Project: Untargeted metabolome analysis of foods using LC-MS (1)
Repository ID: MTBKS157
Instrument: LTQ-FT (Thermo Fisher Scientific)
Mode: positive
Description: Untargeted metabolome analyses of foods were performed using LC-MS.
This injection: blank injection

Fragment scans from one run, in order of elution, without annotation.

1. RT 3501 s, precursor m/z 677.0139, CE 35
|mz|Rel. Int.|
|:---|:---|
|297.208|0.225|
|396.422|0.076|
|460.877|0.101|
|535.304|0.151|
|543.638|0.233|
|552.209|0.137|
|624.393|0.137|
|631.501|1.000|
|641.243|0.167|
|646.727|0.126|
|657.410|0.303|
|658.890|0.812|
|661.923|0.280|

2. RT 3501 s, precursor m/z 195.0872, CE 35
|mz|Rel. Int.|
|:---|:---|
|137.926|1.000|
|151.083|0.051|
|153.936|0.138|
|177.138|0.137|

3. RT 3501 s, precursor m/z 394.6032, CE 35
|mz|Rel. Int.|
|:---|:---|
|121.065|0.393|
|149.083|0.126|
|165.152|0.141|
|191.952|0.355|
|225.191|0.153|
|265.195|0.186|
|280.105|0.231|
|295.303|0.157|
|321.294|0.167|
|327.389|0.536|
|335.100|0.100|
|336.337|0.269|
|345.171|0.594|
|358.894|0.438|
|363.323|0.165|
|367.226|0.386|
|373.984|0.159|
|377.449|1.000|

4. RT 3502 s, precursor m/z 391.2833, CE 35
|mz|Rel. Int.|
|:---|:---|
|148.930|1.000|
|149.887|0.299|
|157.016|0.075|
|166.929|0.320|
|171.191|0.068|
|194.917|0.132|
|237.065|0.105|
|245.009|0.094|
|261.023|0.120|
|279.008|0.230|
|280.019|0.631|
|333.251|0.175|
|342.878|0.090|
|351.248|0.099|
|356.144|0.114|
|356.970|0.305|
|374.188|0.079|
|375.445|0.075|

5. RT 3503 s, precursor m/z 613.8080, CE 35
|mz|Rel. Int.|
|:---|:---|
|309.247|1.000|
|431.227|0.259|
|595.991|0.385|

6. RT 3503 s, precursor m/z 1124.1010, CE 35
|mz|Rel. Int.|
|:---|:---|
|554.231|0.437|
|573.385|0.805|
|639.469|1.000|
|892.113|0.156|
|992.347|0.329|

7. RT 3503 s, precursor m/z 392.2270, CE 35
|mz|Rel. Int.|
|:---|:---|
|113.067|0.175|
|122.984|0.156|
|127.141|0.082|
|149.009|0.148|
|150.033|0.321|
|209.179|0.096|
|259.325|0.443|
|280.153|0.271|
|343.292|1.000|
|355.323|0.493|
|357.112|0.198|

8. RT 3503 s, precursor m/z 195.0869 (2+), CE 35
|mz|Rel. Int.|
|:---|:---|
|88.866|0.074|
|137.931|1.000|
|151.081|0.043|
|153.810|0.104|
|162.935|0.046|
|177.092|0.129|

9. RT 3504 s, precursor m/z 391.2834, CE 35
|mz|Rel. Int.|
|:---|:---|
|133.159|0.084|
|145.113|0.086|
|149.045|1.000|
|149.945|0.065|
|159.130|0.120|
|167.024|0.116|
|206.077|0.107|
|272.960|0.067|
|279.061|0.062|
|279.926|0.366|
|291.332|0.068|
|341.096|0.100|
|343.135|0.089|
|351.160|0.166|
|356.998|0.221|
|369.189|0.075|
|373.844|0.127|
|375.157|0.273|

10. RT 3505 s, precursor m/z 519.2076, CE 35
|mz|Rel. Int.|
|:---|:---|
|212.172|1.000|
|469.284|0.603|
|474.656|0.163|
|478.101|0.376|
|501.316|0.163|

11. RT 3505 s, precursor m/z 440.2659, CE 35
|mz|Rel. Int.|
|:---|:---|
|136.033|0.220|
|144.885|0.199|
|173.144|0.421|
|181.146|0.270|
|220.753|0.410|
|293.173|0.329|
|341.854|0.244|
|347.099|0.232|
|357.281|0.217|
|367.265|0.721|
|373.188|0.346|
|377.315|0.478|
|387.396|0.463|
|396.343|0.239|
|399.185|0.735|
|405.140|0.195|
|411.990|0.522|
|422.952|1.000|

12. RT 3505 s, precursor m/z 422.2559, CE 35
|mz|Rel. Int.|
|:---|:---|
|189.120|0.373|
|201.012|0.323|
|265.303|0.461|
|283.292|0.321|
|294.003|0.379|
|297.124|0.321|
|319.383|0.378|
|337.344|0.542|
|357.189|0.382|
|364.443|0.521|
|366.172|0.310|
|369.089|0.612|
|380.971|1.000|
|387.296|0.771|
|390.940|0.911|
|404.155|0.706|
|405.052|0.417|
|413.460|0.429|

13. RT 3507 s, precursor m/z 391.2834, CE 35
|mz|Rel. Int.|
|:---|:---|
|127.068|0.258|
|148.881|0.540|
|150.073|0.169|
|155.027|0.164|
|160.869|0.094|
|166.837|0.808|
|185.079|0.279|
|201.155|0.124|
|206.967|0.189|
|261.213|0.100|
|279.975|1.000|
|299.312|0.054|
|318.173|0.100|
|343.012|0.082|
|374.683|0.241|
|383.020|0.362|

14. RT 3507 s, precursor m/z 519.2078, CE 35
|mz|Rel. Int.|
|:---|:---|
|316.231|0.104|
|447.094|0.752|
|464.800|0.269|
|489.015|0.364|
|501.003|1.000|
|501.704|0.131|

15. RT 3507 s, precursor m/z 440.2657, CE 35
|mz|Rel. Int.|
|:---|:---|
|138.966|0.095|
|175.181|0.140|
|180.974|0.101|
|185.857|0.254|
|201.133|0.228|
|237.060|0.105|
|241.845|0.295|
|267.026|0.097|
|279.773|0.169|
|294.971|0.113|
|366.787|0.120|
|386.943|0.367|
|394.179|0.171|
|402.658|0.094|
|404.223|0.096|
|409.154|0.140|
|422.240|1.000|
|431.165|0.116|

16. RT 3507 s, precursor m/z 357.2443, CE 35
|mz|Rel. Int.|
|:---|:---|
|316.021|0.088|
|321.282|0.098|
|339.240|1.000|

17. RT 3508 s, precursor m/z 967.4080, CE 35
|mz|Rel. Int.|
|:---|:---|
|683.010|0.422|
|723.170|0.325|
|729.252|0.405|
|836.870|0.257|
|863.793|1.000|
|935.370|0.275|
|948.785|0.223|

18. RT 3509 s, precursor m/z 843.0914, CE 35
|mz|Rel. Int.|
|:---|:---|
|366.939|0.237|
|731.129|0.645|
|764.966|0.273|
|781.975|0.438|
|807.017|0.127|
|824.345|1.000|
|834.859|0.719|

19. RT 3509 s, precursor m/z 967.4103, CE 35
|mz|Rel. Int.|
|:---|:---|
|760.618|1.000|

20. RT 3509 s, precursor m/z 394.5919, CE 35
|mz|Rel. Int.|
|:---|:---|
|221.104|0.283|
|340.377|0.397|
|345.184|0.292|
|377.035|1.000|

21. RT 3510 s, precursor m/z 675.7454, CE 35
|mz|Rel. Int.|
|:---|:---|
|667.322|1.000|

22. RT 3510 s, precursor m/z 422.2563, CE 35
|mz|Rel. Int.|
|:---|:---|
|122.895|0.291|
|148.898|0.104|
|171.165|0.288|
|257.163|0.267|
|273.323|0.260|
|279.132|0.190|
|285.158|0.136|
|305.380|0.126|
|319.154|0.210|
|337.223|0.238|
|351.323|0.656|
|358.902|0.111|
|369.012|0.501|
|373.235|0.327|
|391.200|0.662|
|392.007|0.118|
|403.972|0.397|
|405.120|1.000|

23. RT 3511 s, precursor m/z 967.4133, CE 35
|mz|Rel. Int.|
|:---|:---|
|541.396|0.198|
|887.810|0.140|
|924.750|1.000|
|935.547|0.793|
|950.003|0.438|

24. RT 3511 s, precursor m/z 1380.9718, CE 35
|mz|Rel. Int.|
|:---|:---|
|1281.650|1.000|

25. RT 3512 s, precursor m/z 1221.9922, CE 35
|mz|Rel. Int.|
|:---|:---|
|666.336|0.076|
|774.137|0.083|
|778.240|0.071|
|779.191|0.043|
|814.136|0.050|
|878.092|0.043|
|878.971|0.066|
|890.188|0.188|
|921.188|0.044|
|978.100|0.389|
|979.101|0.146|
|990.061|0.747|
|991.044|0.085|
|1089.981|1.000|
|1091.169|0.238|

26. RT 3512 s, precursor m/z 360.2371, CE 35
|mz|Rel. Int.|
|:---|:---|
|164.821|0.302|
|223.205|0.285|
|252.038|0.311|
|265.173|0.323|
|268.033|0.243|
|271.223|0.450|
|286.788|0.379|
|293.295|0.741|
|297.103|0.928|
|301.189|0.657|
|310.901|0.770|
|314.788|0.678|
|318.308|0.265|
|325.065|0.935|
|331.654|0.510|
|341.841|1.000|
|342.995|0.956|
|345.814|0.481|

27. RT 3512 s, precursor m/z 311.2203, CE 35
|mz|Rel. Int.|
|:---|:---|
|125.076|0.285|
|189.226|0.114|
|205.131|0.095|
|251.969|0.191|
|268.306|0.269|
|283.170|0.090|
|293.156|1.000|

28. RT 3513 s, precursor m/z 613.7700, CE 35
|mz|Rel. Int.|
|:---|:---|
|156.425|0.250|
|286.224|0.312|
|309.148|0.229|
|595.289|1.000|

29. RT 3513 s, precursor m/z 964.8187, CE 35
|mz|Rel. Int.|
|:---|:---|
|268.308|0.101|
|934.495|0.586|
|937.800|0.455|
|942.425|0.976|
|955.819|1.000|

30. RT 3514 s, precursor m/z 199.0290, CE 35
|mz|Rel. Int.|
|:---|:---|
|82.884|0.107|
|95.024|0.079|
|97.028|0.182|
|106.999|0.094|
|111.041|0.106|
|113.973|0.071|
|121.162|0.048|
|125.059|0.069|
|135.049|0.147|
|138.997|0.075|
|153.194|0.087|
|153.828|0.072|
|155.006|0.057|
|156.102|0.049|
|157.981|1.000|
|162.988|0.062|
|178.068|0.055|
|181.032|0.607|

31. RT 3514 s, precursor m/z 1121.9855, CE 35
|mz|Rel. Int.|
|:---|:---|
|608.392|0.068|
|643.954|0.050|
|766.077|0.065|
|778.392|0.138|
|779.036|0.068|
|779.993|0.066|
|858.034|0.078|
|870.229|0.078|
|878.017|0.292|
|890.101|0.368|
|942.708|0.044|
|970.096|0.062|
|990.049|1.000|
|991.133|0.244|
|1103.513|0.067|
|1121.979|0.485|

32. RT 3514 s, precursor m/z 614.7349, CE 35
|mz|Rel. Int.|
|:---|:---|
|350.264|0.101|
|385.402|0.086|
|386.135|0.073|
|401.073|0.041|
|456.415|0.131|
|504.226|0.114|
|525.751|0.126|
|568.762|0.240|
|586.100|0.163|
|595.816|0.122|
|597.001|0.487|
|598.942|1.000|

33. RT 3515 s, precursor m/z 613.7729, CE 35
|mz|Rel. Int.|
|:---|:---|
|270.242|0.104|
|293.134|0.224|
|363.381|0.074|
|399.431|0.214|
|500.242|0.122|
|504.758|1.000|
|553.273|0.150|
|567.100|0.111|
|568.301|0.362|
|569.951|0.154|
|578.444|0.074|
|582.922|0.215|
|593.482|0.228|
|595.390|0.479|
|596.612|0.064|
|603.351|0.150|
|604.603|0.695|

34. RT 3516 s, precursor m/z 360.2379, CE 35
|mz|Rel. Int.|
|:---|:---|
|193.242|0.140|
|198.921|0.126|
|209.220|0.166|
|273.971|0.221|
|288.955|0.302|
|293.204|0.201|
|296.085|0.120|
|299.204|0.194|
|306.858|0.140|
|311.147|0.310|
|316.310|0.178|
|318.355|0.145|
|319.073|0.168|
|324.260|0.191|
|325.179|1.000|
|329.225|0.164|
|342.054|0.775|
|343.220|0.476|

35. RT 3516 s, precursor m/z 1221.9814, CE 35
|mz|Rel. Int.|
|:---|:---|
|364.247|0.406|
|633.804|0.084|
|678.065|0.088|
|766.852|0.203|
|777.992|0.086|
|859.060|0.103|
|866.036|0.261|
|870.200|0.101|
|877.979|0.533|
|889.957|0.658|
|978.095|0.200|
|979.185|0.450|
|990.115|1.000|
|991.093|0.091|
|1090.110|0.982|
|1091.247|0.244|

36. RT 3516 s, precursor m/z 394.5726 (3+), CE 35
|mz|Rel. Int.|
|:---|:---|
|135.243|0.580|
|180.920|0.176|
|187.337|0.636|
|205.269|0.516|
|236.906|0.436|
|277.935|0.246|
|313.039|0.425|
|327.355|0.771|
|340.841|0.582|
|345.059|1.000|
|350.138|0.536|
|377.477|0.634|
|1042.919|0.714|
|1113.781|0.771|

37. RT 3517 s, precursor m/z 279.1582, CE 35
|mz|Rel. Int.|
|:---|:---|
|149.022|0.231|
|167.047|0.177|
|195.247|0.057|
|202.028|0.086|
|204.835|1.000|
|234.785|0.169|
|261.237|0.175|

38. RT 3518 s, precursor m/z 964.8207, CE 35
|mz|Rel. Int.|
|:---|:---|
|471.060|0.339|
|652.212|0.260|
|913.990|0.539|
|955.285|1.000|

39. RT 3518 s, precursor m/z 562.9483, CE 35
|mz|Rel. Int.|
|:---|:---|
|332.105|0.675|
|344.112|0.559|
|417.479|0.227|
|482.312|0.749|
|495.230|0.228|
|530.871|1.000|
|543.975|0.326|
|544.784|0.281|

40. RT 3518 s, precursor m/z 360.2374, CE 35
|mz|Rel. Int.|
|:---|:---|
|164.941|0.119|
|169.016|0.139|
|207.117|0.305|
|224.979|0.173|
|231.022|0.112|
|237.133|0.117|
|241.208|0.135|
|249.218|0.166|
|265.300|0.156|
|271.213|0.132|
|289.229|0.520|
|297.000|0.113|
|307.105|0.127|
|311.211|0.417|
|324.384|0.143|
|325.003|0.339|
|342.406|1.000|
|343.419|0.126|

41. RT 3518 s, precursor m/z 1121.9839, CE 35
|mz|Rel. Int.|
|:---|:---|
|645.893|0.045|
|666.431|0.116|
|745.817|0.055|
|758.120|0.047|
|767.387|0.078|
|778.148|0.216|
|779.089|0.067|
|858.076|0.055|
|878.458|0.249|
|879.495|0.098|
|890.264|0.284|
|970.502|0.049|
|990.021|1.000|
|991.173|0.298|
|1064.144|0.047|

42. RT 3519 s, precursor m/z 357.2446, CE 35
|mz|Rel. Int.|
|:---|:---|
|315.796|0.073|
|321.398|0.075|
|339.233|1.000|

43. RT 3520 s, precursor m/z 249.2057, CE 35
|mz|Rel. Int.|
|:---|:---|
|100.849|0.043|
|114.870|0.263|
|116.858|0.109|
|132.929|0.042|
|172.949|1.000|
|175.002|0.093|
|230.985|0.068|

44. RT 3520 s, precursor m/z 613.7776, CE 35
|mz|Rel. Int.|
|:---|:---|
|297.344|0.477|
|298.240|0.174|
|368.238|0.464|
|381.181|0.210|
|398.125|0.514|
|516.008|1.000|
|551.276|0.523|
|558.304|0.481|
|573.121|0.403|
|577.385|0.744|
|595.405|0.471|
|596.101|0.447|
|596.883|0.658|

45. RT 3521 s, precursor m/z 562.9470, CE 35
|mz|Rel. Int.|
|:---|:---|
|294.219|0.425|
|353.144|0.162|
|469.656|0.172|
|509.383|0.153|
|527.516|0.291|
|542.205|0.234|
|545.717|0.348|
|553.902|1.000|

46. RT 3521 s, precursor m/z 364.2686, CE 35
|mz|Rel. Int.|
|:---|:---|
|155.049|0.096|
|194.975|0.072|
|204.154|0.065|
|219.101|0.195|
|233.274|0.632|
|234.977|0.135|
|236.988|0.238|
|283.351|0.371|
|289.145|0.165|
|297.221|0.174|
|315.322|0.149|
|319.933|0.058|
|321.114|0.640|
|328.375|0.093|
|337.723|0.065|
|346.332|0.767|
|347.087|1.000|
|354.928|0.541|

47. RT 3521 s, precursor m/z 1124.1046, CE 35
|mz|Rel. Int.|
|:---|:---|
|600.104|0.194|
|664.988|0.238|
|768.929|0.056|
|861.481|0.124|
|879.825|0.068|
|991.085|0.171|
|992.517|1.000|
|1094.170|0.120|
|1105.701|0.115|

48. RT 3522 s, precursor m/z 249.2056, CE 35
|mz|Rel. Int.|
|:---|:---|
|116.919|0.096|
|172.932|1.000|
|231.050|0.122|

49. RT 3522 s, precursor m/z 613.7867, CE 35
|mz|Rel. Int.|
|:---|:---|
|240.129|0.172|
|284.283|0.072|
|315.096|0.169|
|339.284|0.166|
|387.035|0.385|
|409.495|0.500|
|517.162|0.417|
|526.920|0.239|
|536.119|0.222|
|539.621|0.198|
|565.398|0.278|
|570.418|0.322|
|576.848|0.257|
|579.662|0.302|
|595.442|1.000|
|596.536|0.937|
|598.621|0.312|

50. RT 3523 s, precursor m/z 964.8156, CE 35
|mz|Rel. Int.|
|:---|:---|
|340.507|1.000|
|868.725|0.355|
|872.625|0.733|
|920.308|0.321|

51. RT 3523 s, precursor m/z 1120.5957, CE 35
|mz|Rel. Int.|
|:---|:---|
|778.426|0.878|
|877.836|1.000|
|890.173|0.245|
|1056.787|0.869|

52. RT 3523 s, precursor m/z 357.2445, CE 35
|mz|Rel. Int.|
|:---|:---|
|315.884|0.077|
|321.292|0.093|
|339.298|1.000|

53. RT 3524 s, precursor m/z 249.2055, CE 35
|mz|Rel. Int.|
|:---|:---|
|100.943|0.049|
|114.939|0.162|
|116.916|0.104|
|172.976|1.000|
|174.895|0.149|
|231.088|0.167|

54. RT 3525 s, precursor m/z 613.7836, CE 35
|mz|Rel. Int.|
|:---|:---|
|198.024|0.077|
|356.123|0.216|
|407.422|1.000|
|414.389|0.258|
|442.232|0.121|
|505.849|0.745|
|519.352|0.147|
|523.484|0.520|
|534.321|0.605|
|566.988|0.132|
|579.212|0.271|
|593.282|0.258|
|595.455|0.387|
|596.479|0.319|

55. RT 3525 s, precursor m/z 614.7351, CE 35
|mz|Rel. Int.|
|:---|:---|
|280.939|0.227|
|348.795|0.259|
|358.939|0.143|
|366.388|0.253|
|470.875|0.181|
|486.221|0.258|
|489.321|0.227|
|510.252|0.452|
|529.754|0.182|
|536.720|0.287|
|543.767|0.481|
|553.573|0.227|
|579.323|0.272|
|588.819|0.177|
|596.133|1.000|
|597.166|0.688|

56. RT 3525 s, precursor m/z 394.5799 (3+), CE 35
|mz|Rel. Int.|
|:---|:---|
|145.028|0.052|
|151.130|0.161|
|224.426|0.162|
|238.914|0.243|
|252.160|0.149|
|295.227|0.156|
|333.476|0.253|
|339.230|0.110|
|349.305|0.253|
|358.678|0.166|
|376.686|1.000|
|377.481|0.696|
|930.461|0.126|
|1069.792|0.129|

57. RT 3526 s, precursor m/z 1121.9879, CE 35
|mz|Rel. Int.|
|:---|:---|
|778.084|0.076|
|878.057|0.299|
|879.210|0.055|
|890.141|0.271|
|971.268|0.045|
|990.119|1.000|
|991.205|0.053|
|1008.198|0.049|
|1018.830|0.063|

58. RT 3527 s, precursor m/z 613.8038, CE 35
|mz|Rel. Int.|
|:---|:---|
|235.264|0.104|
|315.258|0.124|
|387.288|0.247|
|413.390|0.122|
|434.423|0.131|
|437.097|0.202|
|554.085|0.080|
|559.038|0.441|
|578.572|0.322|
|595.326|0.597|
|596.283|1.000|
|596.947|0.358|
|611.724|0.159|

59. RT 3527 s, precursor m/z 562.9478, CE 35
|mz|Rel. Int.|
|:---|:---|
|199.885|0.083|
|274.056|0.077|
|377.861|0.088|
|415.314|0.060|
|423.335|0.116|
|441.413|0.071|
|474.798|0.381|
|512.438|0.396|
|522.379|0.212|
|526.884|0.403|
|530.338|0.267|
|534.321|0.129|
|535.378|0.160|
|541.919|0.882|
|544.306|1.000|
|544.918|0.338|
|545.765|0.314|
|554.671|0.504|

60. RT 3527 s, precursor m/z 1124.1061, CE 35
|mz|Rel. Int.|
|:---|:---|
|960.770|0.705|
|1110.671|1.000|

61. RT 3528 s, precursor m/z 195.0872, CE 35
|mz|Rel. Int.|
|:---|:---|
|132.952|0.090|
|135.149|0.080|
|137.983|1.000|
|153.891|0.140|
|177.142|0.214|

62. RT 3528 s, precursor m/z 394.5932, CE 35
|mz|Rel. Int.|
|:---|:---|
|119.079|0.065|
|183.195|0.058|
|262.282|0.089|
|281.149|0.070|
|300.331|0.048|
|307.141|0.067|
|309.358|0.075|
|321.797|0.045|
|334.107|0.049|
|339.276|0.041|
|341.687|0.046|
|357.020|0.082|
|359.000|0.101|
|376.334|0.226|
|377.316|1.000|
|384.165|0.065|
|385.160|0.092|

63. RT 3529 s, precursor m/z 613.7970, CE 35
|mz|Rel. Int.|
|:---|:---|
|321.174|0.468|
|388.045|0.510|
|409.431|0.365|
|422.238|0.401|
|477.507|0.273|
|481.353|0.276|
|499.338|0.148|
|505.370|0.102|
|509.692|0.112|
|546.500|0.410|
|561.366|0.347|
|568.378|0.288|
|572.742|0.555|
|576.848|0.253|
|582.654|0.321|
|594.884|0.611|
|595.993|1.000|
|611.029|0.218|

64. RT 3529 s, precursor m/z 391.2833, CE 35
|mz|Rel. Int.|
|:---|:---|
|120.898|0.144|
|137.025|0.236|
|141.096|0.145|
|149.023|1.000|
|150.010|0.519|
|166.960|0.178|
|169.016|0.101|
|175.162|0.131|
|193.193|0.212|
|261.057|0.108|
|271.117|0.141|
|280.148|0.736|
|316.749|0.112|
|343.283|0.228|
|356.330|0.164|
|360.979|0.370|
|374.322|0.591|
|375.210|0.109|

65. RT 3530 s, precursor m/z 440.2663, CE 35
|mz|Rel. Int.|
|:---|:---|
|171.045|0.156|
|258.916|0.317|
|273.142|0.224|
|295.163|0.126|
|323.820|0.153|
|325.249|0.349|
|351.348|0.473|
|365.859|0.376|
|387.380|0.489|
|394.025|0.145|
|399.014|0.488|
|403.815|0.147|
|404.794|0.461|
|417.149|0.610|
|419.082|0.173|
|421.422|0.218|
|422.109|1.000|
|422.981|0.443|

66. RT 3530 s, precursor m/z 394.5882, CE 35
|mz|Rel. Int.|
|:---|:---|
|193.010|0.053|
|249.186|0.072|
|257.290|0.052|
|266.144|0.065|
|295.083|0.048|
|307.227|0.047|
|348.042|0.050|
|350.800|0.140|
|375.922|0.079|
|377.257|1.000|

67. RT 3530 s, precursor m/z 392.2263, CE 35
|mz|Rel. Int.|
|:---|:---|
|123.092|0.207|
|149.004|1.000|
|165.059|0.089|
|167.114|0.247|
|168.125|0.099|
|171.163|0.167|
|181.225|0.092|
|200.950|0.076|
|222.925|0.063|
|259.765|0.231|
|280.139|0.458|
|303.988|0.124|
|307.152|0.330|
|343.218|0.067|
|351.362|0.135|
|363.734|0.125|
|374.225|0.257|
|375.002|0.161|

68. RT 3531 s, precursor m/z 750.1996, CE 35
|mz|Rel. Int.|
|:---|:---|
|281.013|0.787|
|405.269|0.560|
|541.112|1.000|

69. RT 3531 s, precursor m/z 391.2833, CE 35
|mz|Rel. Int.|
|:---|:---|
|127.035|0.431|
|137.082|0.150|
|148.957|0.836|
|149.998|0.670|
|155.131|0.178|
|171.103|0.277|
|175.047|0.116|
|181.096|0.136|
|188.790|0.249|
|249.246|0.167|
|257.836|0.225|
|278.694|0.245|
|279.892|0.271|
|304.268|0.298|
|343.186|0.397|
|363.010|0.132|
|374.235|1.000|
|375.354|0.424|

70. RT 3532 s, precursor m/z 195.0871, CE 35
|mz|Rel. Int.|
|:---|:---|
|88.907|0.068|
|138.003|1.000|
|151.055|0.043|
|177.105|0.090|

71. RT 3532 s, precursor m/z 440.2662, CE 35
|mz|Rel. Int.|
|:---|:---|
|155.050|0.115|
|168.902|0.062|
|186.966|0.183|
|201.174|0.171|
|211.152|0.156|
|223.165|0.096|
|255.026|0.081|
|259.179|0.102|
|261.069|0.179|
|283.151|0.222|
|324.388|0.103|
|346.052|0.160|
|351.315|0.140|
|384.207|0.147|
|390.903|0.122|
|399.104|0.287|
|404.975|0.195|
|422.443|1.000|

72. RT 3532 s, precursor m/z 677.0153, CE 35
|mz|Rel. Int.|
|:---|:---|
|206.314|0.171|
|386.574|0.416|
|601.356|1.000|
|660.064|0.659|

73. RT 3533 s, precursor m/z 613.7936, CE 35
|mz|Rel. Int.|
|:---|:---|
|487.316|0.762|
|520.951|0.272|
|526.118|0.763|
|558.562|0.872|
|578.553|1.000|
|595.328|0.784|
|605.618|0.463|

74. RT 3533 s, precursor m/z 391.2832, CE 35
|mz|Rel. Int.|
|:---|:---|
|113.088|0.126|
|114.917|0.136|
|124.901|0.197|
|141.082|0.071|
|148.986|1.000|
|150.008|0.338|
|158.942|0.126|
|167.039|0.112|
|167.972|0.222|
|265.074|0.078|
|279.171|0.452|
|280.061|0.259|
|302.308|0.174|
|312.212|0.211|
|357.036|0.387|
|357.990|0.102|
|374.251|0.203|
|375.122|0.098|
